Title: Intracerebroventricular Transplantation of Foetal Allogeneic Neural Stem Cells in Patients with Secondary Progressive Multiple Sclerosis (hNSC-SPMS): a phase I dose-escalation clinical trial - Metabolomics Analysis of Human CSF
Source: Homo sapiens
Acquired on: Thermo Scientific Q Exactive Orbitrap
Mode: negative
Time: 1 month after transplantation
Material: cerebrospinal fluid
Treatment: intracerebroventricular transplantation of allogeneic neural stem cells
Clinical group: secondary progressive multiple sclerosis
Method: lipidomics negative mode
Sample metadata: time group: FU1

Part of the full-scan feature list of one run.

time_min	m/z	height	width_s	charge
1.98	345.0684	1.8e4	5	-
1.99	152.9671	9.4e4	2	-
1.99	164.8207	8.8e4	4	-
1.99	469.0876	6.1e4	3	-
1.99	340.2036	5.1e4	4	-
1.99	224.1287	2.4e4	40	-
1.99	253.1558	2.2e4	16	-
1.99	421.1871	1.6e4	20	-
1.99	169.0861	1.2e4	29	-
2.00	457.0644	7.4e4	3	1
2.00	345.0320	6.5e4	3	-
2.00	509.0102	6.3e4	2	-
2.00	379.0007	4.6e4	5	-
2.00	488.1086	4.5e4	3	-
2.00	493.1242	4.0e4	4	-
2.00	359.0115	3.3e4	7	-
2.00	507.1393	3.2e4	4	-
2.00	309.1746	3.1e4	5	-
2.00	218.0061	3.1e4	8	-
2.00	171.1131	3.0e4	66	-
2.00	168.0189	2.9e4	5	-
2.00	746.1377	2.8e4	7	-
2.00	527.0199	2.8e4	3	-
2.00	217.0391	2.7e4	10	-
2.00	547.9629	2.4e4	4	-
2.00	232.9245	2.2e4	2	-
2.00	579.0705	2.2e4	3	-
2.00	179.0705	2.0e4	29	-
2.00	215.0047	1.8e4	3	-
2.00	329.0735	1.7e4	5	-
2.00	327.1924	1.6e4	21	-
2.00	263.1402	1.6e4	19	-
2.00	437.0255	1.6e4	4	-
2.00	211.1701	1.1e4	10	-
2.01	479.1084	1.2e5	4	1
2.01	453.0727	1.0e5	5	-
2.01	226.9866	9.2e4	5	-
2.01	304.9646	8.0e4	3	-
2.01	454.0686	5.9e4	8	1
2.01	208.9753	5.9e4	3	-
